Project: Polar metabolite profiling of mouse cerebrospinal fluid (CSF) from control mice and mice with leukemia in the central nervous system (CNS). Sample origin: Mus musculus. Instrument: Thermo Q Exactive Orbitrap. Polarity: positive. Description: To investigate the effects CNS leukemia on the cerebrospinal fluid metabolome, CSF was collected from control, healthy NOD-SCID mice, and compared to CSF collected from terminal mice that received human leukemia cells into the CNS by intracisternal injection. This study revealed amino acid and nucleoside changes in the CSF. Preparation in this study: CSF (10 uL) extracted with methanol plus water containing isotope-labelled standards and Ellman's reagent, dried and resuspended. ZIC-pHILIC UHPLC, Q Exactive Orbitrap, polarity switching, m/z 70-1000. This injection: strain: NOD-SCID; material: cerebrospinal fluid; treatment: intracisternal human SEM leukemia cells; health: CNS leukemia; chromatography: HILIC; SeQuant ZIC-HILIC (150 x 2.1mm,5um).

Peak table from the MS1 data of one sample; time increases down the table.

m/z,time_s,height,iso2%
136.100,796,1.4e5,-
148.110,796,1.3e5,-
128.070,800,6.5e5,-
132.077,802,1.4e6,-
249.108,802,1.1e6,-
231.097,802,6.7e5,-
219.097,802,4.9e5,-
309.128,802,3.5e5,-
247.092,802,3.4e5,-
263.123,802,3.2e5,-
212.103,802,1.8e5,-
217.082,802,1.5e5,-
261.107,802,1.2e5,-
275.123,802,1.2e5,-
366.065,805,3.4e5,-
413.155,807,3.6e5,-
392.082,807,1.9e5,-
385.123,807,1.3e5,-
207.076,807,1.3e5,-
361.037,807,1.2e5,-
339.055,808,2.6e5,-
356.081,808,1.9e5,-
199.180,808,1.9e5,-
135.088,810,1.2e5,-
407.092,815,1.9e5,-
248.123,815,1.8e5,-
221.112,815,1.2e5,-
175.127,818,3.1e5,-
175.125,818,2.8e5,-
212.105,818,1.3e5,-
157.170,818,1.2e5,-
176.116,820,6.1e5,-
158.092,820,5.2e5,-
130.097,820,3.9e5,-
243.097,820,2.3e5,-
197.101,820,1.9e5,-
159.168,820,1.7e5,-
202.118,821,2.8e5,-
70.065,821,2.7e5,-
167.103,821,2.4e5,-
185.118,821,2.3e5,-
175.129,821,1.3e5,-
184.124,823,2.0e6,-
322.076,823,6.6e5,-
116.107,823,6.1e5,-
212.212,823,5.8e5,-
367.134,823,3.7e5,-
138.105,823,2.6e5,-
122.084,823,2.0e5,-
260.123,823,1.9e5,-
187.131,823,1.8e5,-
207.109,823,1.8e5,-
184.130,825,5.9e5,-
74.098,825,4.1e5,-
116.070,825,2.9e5,-
185.136,825,2.6e5,-
344.058,825,1.7e5,-
185.138,825,1.3e5,-
96.081,826,4.8e5,-
117.138,826,3.7e5,-
185.119,826,2.9e5,-
212.086,826,1.3e5,-
161.092,828,2.8e5,-
138.105,828,2.3e5,-
185.120,828,2.2e5,-
193.133,830,1.3e5,-
114.111,831,7.2e5,-
119.089,831,3.5e5,-
431.383,833,2.5e5,-
923.523,836,1.6e5,-
132.077,838,1.7e6,-
247.092,838,1.3e5,-
279.118,843,1.4e5,-
142.122,846,1.9e5,-
189.134,847,3.7e5,-
257.153,847,1.8e5,-
190.050,847,1.4e5,-
162.066,847,1.2e5,-
317.061,854,1.6e5,-
362.071,859,1.4e5,-
207.076,859,1.4e5,-
205.082,860,8.0e5,-
210.087,860,1.3e5,-
212.084,867,1.6e5,-
132.077,869,1.8e6,-
158.165,869,1.3e6,-
128.953,869,5.2e5,-
236.123,869,4.6e5,-
231.097,869,4.4e5,-
290.268,869,1.7e5,-
186.196,870,6.3e5,-
279.158,872,1.6e5,-
141.113,872,1.2e5,-
313.175,875,1.4e5,-
383.217,880,1.5e5,-
284.196,882,1.5e6,-
119.081,882,1.1e6,-
202.180,882,5.0e5,-
221.113,882,3.3e5,-
429.278,882,1.7e5,-
207.076,885,1.3e5,-
400.243,885,1.3e5,-
273.253,886,1.8e5,-
419.315,886,1.3e5,-
437.345,893,1.7e5,-
358.233,893,1.7e5,-
392.287,895,4.0e5,-
267.118,899,1.2e5,-
133.133,903,2.3e5,-
215.094,903,1.2e5,-
194.084,904,7.8e5,-
172.116,904,3.2e5,-
212.105,904,1.5e5,-
109.101,904,1.4e5,-
157.133,906,1.0e6,-
173.117,906,1.3e5,-
428.274,908,6.1e5,-
228.195,908,5.1e5,-
72.081,912,1.5e6,-
276.195,912,6.9e5,-
285.199,912,2.4e5,-
155.106,912,1.8e5,-
286.117,912,1.8e5,-
168.138,912,1.6e5,-
122.081,914,2.2e6,-
159.149,914,1.7e6,-
207.097,914,1.3e6,-
239.138,914,1.2e6,-
172.133,914,1.2e6,-
436.341,914,5.6e5,-
217.191,914,2.9e5,-
241.154,914,2.7e5,-
158.154,914,1.9e5,-
187.180,914,1.7e5,-
212.084,914,1.6e5,-
237.196,914,1.4e5,-
240.142,919,1.5e5,-
257.932,922,2.7e5,-
164.082,924,1.2e5,-
122.081,927,2.5e6,-
234.077,927,1.3e6,-
132.077,927,7.8e5,-
207.074,927,6.4e5,-
189.087,927,5.5e5,-
249.108,927,5.0e5,-
267.095,927,4.0e5,-
233.113,927,2.5e5,-
263.123,927,2.4e5,-
219.097,927,2.4e5,-
445.977,927,2.2e5,-
187.107,927,2.1e5,-
208.118,927,1.6e5,-
223.070,927,1.4e5,-
222.097,927,1.3e5,-
83.060,929,2.0e6,-
87.092,929,1.6e6,-
203.102,929,8.1e5,-
146.165,929,4.3e5,-
203.223,929,3.8e5,-
146.092,929,3.0e5,-
136.062,929,2.6e5,-
207.116,929,2.1e5,-
128.082,934,1.6e5,-
206.113,937,2.3e6,-
116.126,937,3.2e5,-
221.113,942,1.2e5,-
117.066,943,3.5e5,-
277.198,943,1.4e5,-
241.059,943,1.2e5,-
391.283,945,1.5e6,-
197.017,945,2.0e5,-
212.105,945,1.4e5,-
351.937,945,1.2e5,-
354.987,947,1.6e5,-
236.124,948,9.9e5,-
165.068,951,1.3e5,-
131.118,956,2.2e5,-
237.108,956,1.4e5,-
176.103,958,2.5e6,2
122.081,958,1.8e6,-
147.076,958,1.2e6,-
162.087,958,1.1e6,-
144.077,958,5.5e5,-
339.263,958,3.7e5,-
126.066,958,2.8e5,-
202.071,958,1.8e5,-
122.081,966,1.8e6,-
75.055,968,7.7e5,-
177.087,968,5.1e5,-
134.092,969,2.4e5,-
132.102,979,3.6e5,-
212.105,979,1.5e5,-
163.071,981,1.1e6,-
132.077,981,3.9e5,-
165.106,984,2.1e5,-
212.084,984,1.3e5,-
374.902,989,1.6e5,-
112.087,990,3.7e5,-
122.006,990,1.3e5,-
286.212,990,1.2e5,-
